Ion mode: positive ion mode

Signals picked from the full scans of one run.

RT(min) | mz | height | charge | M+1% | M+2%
4.09 | 532.006 | 1.9e4 | - | - | -
4.09 | 534.676 | 1.9e4 | 2 | 102 | -
4.09 | 644.005 | 1.8e4 | - | - | -
4.09 | 539.173 | 1.7e4 | 3 | 142 | -
4.09 | 525.493 | 1.5e4 | - | - | -
4.09 | 532.828 | 1.5e4 | 3 | 71 | -
4.09 | 539.679 | 1.5e4 | - | - | -
4.09 | 624.781 | 1.2e4 | - | - | -
4.09 | 624.585 | 1.2e4 | - | - | -
4.09 | 541.162 | 1.2e4 | - | - | -
4.09 | 788.984 | 1.1e4 | - | - | -
4.09 | 540.503 | 1.1e4 | - | - | -
4.09 | 546.164 | 1.1e4 | - | - | -
4.09 | 537.157 | 1.0e4 | - | - | -
4.09 | 527.840 | 9.3e3 | - | - | -
4.09 | 427.267 | 9.3e3 | - | - | -
4.09 | 651.591 | 7.9e3 | - | - | -
4.10 | 643.604 | 3.7e4 | - | - | -
4.10 | 643.805 | 3.6e4 | - | - | -
4.10 | 647.609 | 3.6e4 | - | - | -
4.10 | 550.675 | 3.3e4 | 3 | 83 | -
4.10 | 543.668 | 3.0e4 | 3 | 82 | -
4.10 | 648.798 | 3.0e4 | - | - | -
4.10 | 543.834 | 2.7e4 | 3 | 64 | -
4.10 | 540.168 | 2.6e4 | - | - | -
4.10 | 806.978 | 2.3e4 | - | - | -
4.10 | 543.341 | 2.2e4 | - | - | -
4.10 | 536.005 | 2.1e4 | - | - | -
4.10 | 806.736 | 2.0e4 | - | - | -
4.10 | 546.517 | 1.9e4 | 3 | 132 | -
4.10 | 648.601 | 1.9e4 | - | - | -
4.10 | 653.601 | 1.5e4 | - | - | -
4.10 | 644.595 | 1.5e4 | - | - | -
4.10 | 544.660 | 1.4e4 | - | - | -
4.10 | 644.794 | 1.3e4 | - | - | -
4.10 | 636.992 | 1.2e4 | - | - | -
4.10 | 799.998 | 1.1e4 | - | - | -
4.10 | 633.588 | 1.1e4 | - | - | -
4.10 | 800.246 | 1.1e4 | - | - | -
4.10 | 535.340 | 1.1e4 | - | - | -
4.10 | 660.396 | 8.7e3 | - | - | -
4.10 | 811.255 | 8.3e3 | - | - | -
4.10 | 652.408 | 3.8e4 | - | - | -
4.10 | 816.251 | 3.7e4 | 2 | 119 | -
4.10 | 554.020 | 3.7e4 | - | - | -
4.10 | 549.351 | 3.3e4 | 2 | 90 | -
4.10 | 656.415 | 3.2e4 | - | - | -
4.10 | 546.679 | 3.1e4 | 3 | 53 | -
4.10 | 652.610 | 2.9e4 | - | - | -
4.10 | 547.504 | 2.5e4 | - | - | -
4.10 | 653.400 | 2.1e4 | - | - | -
4.10 | 557.356 | 2.1e4 | - | - | -
4.10 | 652.808 | 2.0e4 | - | - | -
4.10 | 817.737 | 2.0e4 | - | - | -
4.10 | 657.405 | 2.0e4 | - | - | -
4.10 | 540.001 | 2.0e4 | 3 | 88 | -
4.10 | 551.506 | 1.9e4 | - | - | -
4.10 | 652.206 | 1.9e4 | - | - | -
4.10 | 817.491 | 1.7e4 | - | - | -
4.10 | 552.167 | 1.5e4 | - | - | -
4.10 | 810.998 | 1.3e4 | 2 | 72 | -
4.10 | 540.995 | 1.3e4 | - | - | -
4.10 | 642.392 | 1.3e4 | - | - | -
4.10 | 553.171 | 1.2e4 | 2 | 85 | -
4.10 | 645.596 | 1.2e4 | - | - | -
4.10 | 636.791 | 1.1e4 | - | - | -
4.10 | 658.783 | 1.1e4 | - | - | -
4.10 | 651.395 | 1.1e4 | - | - | -
4.10 | 660.197 | 1.0e4 | - | - | -
4.10 | 651.198 | 1.0e4 | - | - | -
4.10 | 820.485 | 1.0e4 | - | - | -
4.10 | 545.669 | 9.7e3 | - | - | -
4.10 | 660.585 | 9.0e3 | - | - | -
4.10 | 807.227 | 8.8e3 | - | - | -
4.11 | 827.256 | 3.7e4 | 2 | 131 | -
4.11 | 554.184 | 3.3e4 | - | - | -
4.11 | 666.404 | 3.3e4 | - | - | -
4.11 | 661.416 | 3.2e4 | - | - | -
4.11 | 670.218 | 3.1e4 | - | - | -
4.11 | 554.675 | 2.7e4 | 3 | 84 | -
4.11 | 554.842 | 2.7e4 | 3 | 62 | -
4.11 | 547.338 | 2.6e4 | 3 | 84 | -
4.11 | 661.617 | 2.3e4 | - | - | -
4.11 | 666.213 | 2.2e4 | - | - | -
4.11 | 667.008 | 2.0e4 | - | - | -
4.11 | 662.204 | 1.7e4 | - | - | -
4.11 | 675.019 | 1.7e4 | - | - | -
4.11 | 671.009 | 1.7e4 | - | - | -
4.11 | 553.850 | 1.4e4 | 2 | 109 | -
4.11 | 575.353 | 1.3e4 | - | - | -
4.11 | 642.191 | 1.1e4 | - | - | -
4.11 | 547.165 | 1.1e4 | - | - | -
4.11 | 645.797 | 1.1e4 | - | - | -
4.11 | 669.588 | 9.9e3 | - | - | -
4.11 | 660.785 | 9.4e3 | - | - | -
4.11 | 139.988 | 8.6e3 | - | - | -
4.12 | 838.263 | 3.8e4 | 2 | 138 | -
4.12 | 565.677 | 3.8e4 | 3 | 103 | -
4.12 | 562.178 | 3.7e4 | 1 | 45 | -
4.12 | 561.528 | 3.5e4 | - | - | -
